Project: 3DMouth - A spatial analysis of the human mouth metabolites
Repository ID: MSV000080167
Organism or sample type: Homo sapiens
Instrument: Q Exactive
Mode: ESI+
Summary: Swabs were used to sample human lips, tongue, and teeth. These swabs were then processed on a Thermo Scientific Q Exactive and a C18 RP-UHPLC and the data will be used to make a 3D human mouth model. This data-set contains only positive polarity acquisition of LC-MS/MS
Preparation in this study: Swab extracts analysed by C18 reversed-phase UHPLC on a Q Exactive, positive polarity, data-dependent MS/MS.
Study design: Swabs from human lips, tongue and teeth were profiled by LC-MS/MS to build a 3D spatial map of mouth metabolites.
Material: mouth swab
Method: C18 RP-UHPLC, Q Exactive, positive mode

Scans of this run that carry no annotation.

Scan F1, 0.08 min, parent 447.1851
83.050:7.3
103.041:4.8
111.046:32.1
129.056:8.8
153.864:4.8
155.070:100.0
159.893:5.8
169.050:8.6
173.081:40.9
215.095:21.3
217.110:19.0
231.089:7.8
324.728:6.3

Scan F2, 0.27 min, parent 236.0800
155.070:20.9
163.030:8.0
169.935:20.4
173.083:5.7
183.915:24.4
185.930:5.1
193.100:5.4
201.923:25.8
203.938:19.5
213.923:100.0
214.089:7.1
214.923:9.8
219.934:10.6
231.933:21.1
236.080:13.7

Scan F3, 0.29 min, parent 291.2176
114.092:56.2
115.095:37.1
116.097:3.5
158.117:81.2
159.121:100.0
160.123:17.0
291.218:18.1

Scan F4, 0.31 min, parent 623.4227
114.092:19.4
158.117:67.6
159.121:6.3
289.212:100.0
290.215:18.3

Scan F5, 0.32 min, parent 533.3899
114.092:100.0
115.095:6.3
158.118:56.2
159.121:5.1
245.186:35.4
246.189:5.4
289.212:70.2
290.215:13.6

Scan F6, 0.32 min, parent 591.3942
114.092:22.1
158.118:73.0
159.121:6.5
174.112:3.9
202.144:5.7
289.212:100.0
290.215:17.4
305.207:5.6

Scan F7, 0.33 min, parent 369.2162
114.092:17.2
132.102:3.3
158.118:34.7
176.128:80.5
177.132:6.4
194.094:10.8
196.091:3.1
202.144:24.4
238.120:100.0
239.124:14.1
240.117:26.2
289.212:31.6
290.215:4.7
369.215:18.1

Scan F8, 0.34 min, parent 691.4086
114.092:26.9
158.118:79.0
159.121:6.9
176.128:5.5
238.120:5.1
289.212:100.0
290.215:18.3
369.215:4.1

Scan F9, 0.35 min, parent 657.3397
114.092:28.1
158.118:84.9
159.121:5.1
289.212:100.0
290.215:10.6

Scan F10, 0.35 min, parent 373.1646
114.092:85.6
115.095:6.9
129.091:5.9
158.118:10.9
216.054:9.0
234.065:6.1
329.138:100.0
330.141:19.2

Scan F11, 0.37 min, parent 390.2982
114.092:23.0
115.095:3.4
149.023:100.0
150.027:6.1
158.118:16.2
167.034:9.2
176.128:6.1
390.296:3.2

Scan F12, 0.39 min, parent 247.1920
114.092:100.0
115.095:70.4
116.071:3.8
116.097:6.4
116.107:5.4
158.118:5.5
159.121:4.1
247.196:5.6

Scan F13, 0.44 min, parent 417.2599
111.044:6.1
114.092:48.1
115.096:3.7
155.072:11.0
158.118:100.0
159.121:9.2
173.081:38.8
174.087:4.6
417.259:35.4

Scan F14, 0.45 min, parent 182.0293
90.948:4.9
113.964:66.7
114.092:5.3
116.966:16.5
130.982:20.7
131.974:32.8
141.959:10.1
144.997:17.0
156.997:9.0
158.017:3.8
159.013:100.0
159.969:15.5
160.014:11.3
161.009:4.2

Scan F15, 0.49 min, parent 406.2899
114.092:29.0
155.070:4.6
158.118:81.1
159.123:7.8
289.181:5.3
289.212:100.0
290.215:20.1
389.182:4.6

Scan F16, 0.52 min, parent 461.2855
114.092:52.9
115.096:3.6
155.070:20.3
158.118:100.0
159.123:9.5
173.084:4.2
217.107:31.4
218.114:4.4
289.212:9.2
461.286:29.9

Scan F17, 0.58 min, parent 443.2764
114.092:37.6
158.118:100.0
159.123:8.3
199.097:21.7
245.188:3.0
289.212:16.7
443.276:33.7

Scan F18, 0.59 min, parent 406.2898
114.092:32.3
155.071:6.7
158.118:84.7
159.121:8.8
173.084:4.4
289.212:100.0
290.215:20.1
389.180:7.6

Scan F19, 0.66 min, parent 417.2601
84.082:3.5
111.045:16.3
114.092:91.7
129.057:5.7
155.072:20.9
158.118:100.0
159.123:15.8
173.083:62.5
175.089:5.8
192.077:80.0
193.100:15.6
209.104:33.6
210.127:18.4
248.174:3.4
289.216:4.2
329.145:5.8
417.259:37.9

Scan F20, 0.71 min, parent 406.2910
114.092:27.6
155.072:5.8
158.118:75.4
159.121:7.9
263.026:3.4
289.212:100.0
290.216:19.9
389.179:7.3

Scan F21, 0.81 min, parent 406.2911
114.092:27.6
155.070:5.3
158.118:78.0
159.121:7.9
263.027:4.3
289.212:100.0
290.216:19.1
335.050:4.2
389.179:6.9

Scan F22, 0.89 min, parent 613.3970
114.092:26.5
158.118:88.1
159.122:6.0
289.212:100.0
290.215:22.3

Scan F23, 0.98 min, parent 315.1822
102.093:19.2
106.067:6.0
114.092:34.5
122.086:6.2
123.092:100.0
123.118:5.5
124.096:8.7
140.107:9.5
142.124:6.0
149.073:7.7
158.118:42.7
159.066:8.8
167.118:48.0
175.089:9.4
176.091:13.2
186.149:12.7
193.097:28.0
216.123:47.6

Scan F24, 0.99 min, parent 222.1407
114.092:100.0
119.051:16.4
132.960:8.2
149.073:13.4
155.072:16.4
155.108:9.4
155.975:81.3
156.983:22.4
158.118:30.5
163.040:9.9
175.089:11.7
177.959:38.4
178.125:10.5
193.100:22.8
199.097:27.7
200.972:49.7
205.100:12.5
207.080:12.0

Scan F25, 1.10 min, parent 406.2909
114.092:30.9
155.072:8.8
158.118:85.5
159.123:6.2
173.084:6.6
289.182:5.6
289.212:100.0
290.215:18.9
389.180:11.9

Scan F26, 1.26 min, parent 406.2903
114.092:26.4
155.070:15.6
158.117:79.9
159.122:3.7
173.082:4.7
289.212:100.0
290.215:16.6
389.181:15.9

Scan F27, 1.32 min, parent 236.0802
90.093:26.8
111.046:9.8
114.093:12.9
149.071:11.8
155.070:27.3
163.028:10.1
169.933:18.3
173.081:10.4
183.912:18.3
193.100:8.9
201.923:20.6
203.938:21.7
213.923:100.0
214.087:4.9
214.926:7.1
219.933:10.6
231.933:17.7
236.081:27.4

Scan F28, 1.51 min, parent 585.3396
114.092:39.6
123.093:11.3
149.072:4.2
158.118:100.0
159.122:6.4
193.100:17.1
219.076:34.8
245.188:4.3
341.161:39.2
342.170:10.2
585.339:28.8

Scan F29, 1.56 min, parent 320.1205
87.045:7.1
114.092:100.0
158.107:7.4
158.120:35.2
204.961:7.5
214.061:12.9
232.071:12.2
251.784:7.5
261.134:15.3
277.100:11.8
303.100:8.7

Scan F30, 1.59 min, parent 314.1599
102.092:26.5
103.039:3.9
106.066:4.7
108.068:4.8
114.092:7.6
123.092:100.0
123.118:5.4
124.095:7.5
149.071:26.7
166.097:6.3
271.155:4.3
314.161:4.4

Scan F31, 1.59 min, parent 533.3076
114.092:41.8
115.096:3.9
155.071:21.9
158.118:100.0
186.151:4.2
200.765:4.4
203.924:3.1
289.134:21.0

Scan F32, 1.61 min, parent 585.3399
114.092:40.0
123.092:14.5
149.072:3.6
158.117:100.0
159.123:10.7
193.097:15.6
219.076:35.5
245.187:5.0
341.160:43.8
342.172:10.1
585.337:26.4

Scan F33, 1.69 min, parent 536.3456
114.092:43.2
158.118:100.0
159.122:4.0
219.076:85.0
220.083:12.4
245.190:9.1
292.166:31.7
293.173:8.4
536.345:34.3

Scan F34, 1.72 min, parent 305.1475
100.077:20.5
112.077:5.3
114.092:42.9
130.088:14.0
145.076:15.0
155.071:7.2
157.085:4.5
158.120:37.1
174.112:51.0
175.118:4.7
202.144:100.0
203.150:15.8
219.080:10.9
253.883:5.6
289.217:5.0

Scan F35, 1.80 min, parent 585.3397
114.092:37.0
115.096:3.0
123.093:9.7
149.073:9.4
158.118:100.0
159.121:9.3
193.097:20.1
219.076:35.6
220.083:4.0
245.186:5.8
305.147:94.9
341.161:40.6
342.163:8.7
585.338:27.5

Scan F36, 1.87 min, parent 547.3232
87.045:11.3
114.092:39.9
155.070:32.0
158.118:100.0
159.121:9.8
303.144:16.1
547.322:30.3

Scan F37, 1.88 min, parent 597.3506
114.092:41.0
158.118:100.0
159.121:8.5
175.050:3.8
193.060:3.9
193.097:3.9
219.076:36.9
220.080:4.8
237.087:23.2
238.090:3.3
245.186:10.7
277.118:5.6
353.170:12.1
597.350:34.5

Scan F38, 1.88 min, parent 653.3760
114.092:39.8
155.070:9.8
158.118:100.0
159.121:8.6
173.081:3.9
175.087:29.1
176.090:3.6
193.097:5.7
219.113:3.2
409.199:5.7
653.376:28.5

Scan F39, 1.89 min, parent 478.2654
114.093:21.6
140.069:5.9
155.072:23.0
158.120:20.0
203.890:4.2
223.107:3.5
257.099:100.0
258.105:11.2
289.040:5.0
426.831:4.7
433.217:23.5

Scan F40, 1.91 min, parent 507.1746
114.093:4.5
158.118:3.3
163.028:21.6
181.038:6.2
273.064:100.0
274.072:11.9
274.095:3.9
291.075:37.3
292.078:5.8

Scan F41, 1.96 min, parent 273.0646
87.045:17.0
100.992:8.4
114.092:45.6
119.002:22.3
124.076:7.1
126.092:19.4
137.012:10.9
145.019:9.9
155.070:10.0
158.118:27.9
163.028:100.0
170.154:19.0
181.038:32.5
188.080:6.7
214.058:12.5
231.085:8.0
257.064:8.8
273.065:91.3

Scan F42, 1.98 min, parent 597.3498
114.092:41.7
158.118:100.0
159.123:9.4
175.052:3.0
219.077:28.2
237.087:25.7
245.190:3.6
277.122:4.5
301.133:14.1
353.177:12.6
597.349:36.5

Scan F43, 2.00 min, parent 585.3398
102.092:5.9
114.092:38.9
123.092:9.5
149.073:10.4
158.118:100.0
159.121:8.3
193.097:19.5
219.076:30.1
220.083:3.8
245.186:6.5
321.135:7.0
341.161:38.8
342.163:10.6
585.339:28.3

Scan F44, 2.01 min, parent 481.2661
114.092:44.1
158.118:100.0
159.121:10.7
193.097:24.4
194.104:3.4
237.065:4.5
237.087:85.4
238.090:13.6
245.190:9.7
481.266:34.4

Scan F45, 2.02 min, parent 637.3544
114.092:34.8
158.118:100.0
159.121:8.3
637.354:20.8

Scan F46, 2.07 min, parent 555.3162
145.074:14.9
189.066:7.2
289.107:3.5
289.122:5.1
289.152:100.0
290.155:18.2
291.131:3.3

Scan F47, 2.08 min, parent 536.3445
114.092:35.9
158.118:100.0
159.121:9.1
219.076:95.7
220.080:11.9
245.186:7.5
292.165:38.3
293.169:7.3
536.345:31.1

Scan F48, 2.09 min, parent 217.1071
83.050:17.0
89.060:8.2
101.060:13.1
111.044:53.7
112.048:4.3
114.092:21.8
123.092:3.5
127.076:6.4
129.055:21.0
149.071:7.6
155.070:100.0
156.074:10.9
158.118:3.5
173.081:69.4
174.084:7.4
194.944:7.8
199.097:8.2
217.107:67.8

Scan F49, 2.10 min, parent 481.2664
114.092:39.8
158.118:100.0
159.121:10.4
193.097:25.2
194.101:3.2
237.087:81.4
238.090:12.3
245.186:12.3
481.267:33.6

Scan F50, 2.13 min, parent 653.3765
114.092:38.8
155.070:7.7
158.118:100.0
159.121:8.5
173.081:3.8
175.087:28.4
176.090:3.0
193.097:6.0
409.197:5.0
653.375:27.6

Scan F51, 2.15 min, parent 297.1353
89.060:9.6
107.072:9.2
114.092:18.1
123.092:13.7
149.071:100.0
150.075:8.4
155.070:7.7
158.118:10.0
167.107:8.6
173.081:14.0
192.077:25.7
193.100:7.1
217.107:5.0
219.076:9.8
236.103:7.0
255.134:7.6
261.132:9.0
297.134:6.6

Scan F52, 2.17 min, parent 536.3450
114.092:33.9
158.118:100.0
159.121:8.9
175.053:3.5
219.047:3.1
219.076:93.7
220.080:12.1
245.186:6.5
292.165:36.8
293.168:6.9
536.344:39.4

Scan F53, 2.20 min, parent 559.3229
99.044:10.9
114.092:41.1
155.070:31.5
158.118:100.0
159.121:7.8
315.144:12.5
317.158:3.6
559.322:23.6

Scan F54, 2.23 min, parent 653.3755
114.092:34.4
155.070:6.8
158.118:100.0
159.121:6.5
173.081:4.5
175.087:30.8
176.090:3.2
193.097:5.1
409.196:5.6
653.375:30.7

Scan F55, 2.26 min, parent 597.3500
114.092:36.3
158.118:100.0
159.121:8.5
175.050:3.3
193.061:3.9
193.097:3.2
219.076:29.4
220.079:3.6
237.087:19.4
245.186:8.3
277.118:7.8
353.171:21.3
354.174:4.9
597.350:29.9

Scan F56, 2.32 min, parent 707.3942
111.044:7.0
114.092:38.8
155.070:19.9
158.118:100.0
159.121:9.0
173.081:10.3
217.111:3.6
229.107:4.5
707.396:32.5

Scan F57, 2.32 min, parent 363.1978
114.092:100.0
155.072:42.7
158.120:42.3
163.030:64.6
191.023:84.1

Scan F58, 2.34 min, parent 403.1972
89.060:9.4
103.076:3.0
106.065:4.6
107.071:7.6
108.068:4.3
114.092:4.4
123.092:100.0
124.095:9.4
149.071:89.3
150.075:8.2
158.117:3.9
167.081:10.9
193.097:14.9
194.100:3.1
219.076:8.9
255.134:12.9
297.135:9.8
403.197:7.4

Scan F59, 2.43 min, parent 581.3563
114.092:34.3
158.118:100.0
159.121:8.4
175.050:3.6
193.061:12.5
193.097:7.1
219.076:4.9
237.087:57.2
238.090:8.2
245.186:8.8
301.059:18.3
319.070:7.3
319.165:9.3
337.176:8.1
581.354:37.6

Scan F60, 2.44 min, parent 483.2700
83.086:20.3
149.071:13.4
167.081:100.0
168.085:10.0
249.160:11.8

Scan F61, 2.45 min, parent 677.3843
111.044:4.4
114.092:39.4
155.070:32.6
158.118:100.0
159.121:9.6
173.081:7.7
217.107:4.6
433.207:7.7
677.385:29.6

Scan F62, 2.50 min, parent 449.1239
103.076:3.2
111.044:3.6
155.070:32.6
173.081:5.8
217.107:5.9
229.038:4.8
273.064:4.3
301.059:100.0
302.062:15.5
319.070:33.9
320.073:5.0
389.180:4.3
433.207:24.8

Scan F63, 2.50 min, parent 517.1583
114.092:6.6
158.118:7.2
229.042:3.1
273.069:4.8
301.011:3.6
301.027:4.5
301.059:100.0
302.063:11.1
319.070:36.1
320.074:5.4

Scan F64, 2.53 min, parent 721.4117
111.044:4.6
114.092:39.5
155.070:28.9
158.118:100.0
159.121:8.0
173.081:8.3
217.107:4.7
477.233:3.8
721.411:24.0

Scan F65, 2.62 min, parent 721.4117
111.044:4.6
114.092:40.2
155.070:30.1
158.118:100.0
159.121:8.3
173.081:8.0
217.107:4.3
477.233:3.3
721.411:22.4

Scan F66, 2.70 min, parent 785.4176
111.044:3.3
114.092:40.7
155.070:14.9
158.118:100.0
159.121:8.7
173.081:6.6
217.107:4.5
219.076:16.7
261.133:4.5
325.140:5.0
785.417:23.4

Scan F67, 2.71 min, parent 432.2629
83.050:6.7
95.016:6.4
103.076:79.7
104.079:5.1
111.044:14.4
114.092:8.2
127.076:4.5
135.047:8.2
147.047:14.6
147.102:21.1
155.070:100.0
156.074:6.6
158.117:6.8
173.081:20.8
179.073:8.6
191.073:10.2
217.107:15.3
389.180:8.0

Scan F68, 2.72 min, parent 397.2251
77.007:3.3
89.061:3.6
95.016:17.5
103.076:100.0
104.080:5.1
109.032:9.3
114.092:8.6
121.033:5.1
123.092:11.4
135.047:8.7
145.070:3.7
147.047:17.1
147.102:11.0
149.071:6.3
155.073:3.8
158.120:7.1
165.060:3.1
191.073:6.4

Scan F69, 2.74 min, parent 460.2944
89.061:6.8
101.061:5.5
103.076:87.1
104.080:5.4
114.092:72.4
123.092:100.0
135.047:8.9
147.049:18.5
147.102:30.8
149.071:23.9
158.117:14.4
179.076:10.8
191.076:11.8
235.103:5.7
271.155:13.5
297.135:7.8
314.161:9.7
397.232:5.0

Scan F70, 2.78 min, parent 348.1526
89.060:1.6
111.044:1.6
114.092:4.6
123.092:1.4
155.070:2.3
157.084:2.7
158.118:2.0
173.081:1.7
175.045:4.4
188.079:21.9
189.083:2.6
214.059:2.7
217.107:4.8
232.069:41.2
233.072:5.0
331.126:2.1
333.154:2.3
348.153:100.0

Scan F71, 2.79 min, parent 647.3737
111.044:4.9
114.092:39.6
155.070:36.4
156.073:3.3
158.118:100.0
159.121:9.0
163.028:5.9
187.096:7.2
191.023:6.7
195.016:3.1
365.066:3.4
366.068:4.2
367.068:4.4
369.058:3.9
403.196:10.7
647.375:28.0

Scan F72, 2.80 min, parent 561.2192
89.060:25.2
107.071:50.9
147.055:3.2
175.050:6.4
193.061:6.1
193.097:20.0
219.076:100.0
220.080:13.5
237.087:56.3
238.090:7.5
281.113:42.2
282.116:7.3

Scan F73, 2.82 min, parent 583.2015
303.095:100.0
304.098:17.2

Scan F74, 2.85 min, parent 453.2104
103.077:1.4
114.092:8.3
145.076:3.3
155.072:1.4
158.118:7.7
219.076:2.1
239.089:8.5
254.148:1.3
287.137:3.6
293.137:10.6
294.139:2.0
305.152:1.6
319.116:4.0
331.126:6.6
337.089:1.4
337.127:31.2
338.130:7.6
453.211:100.0
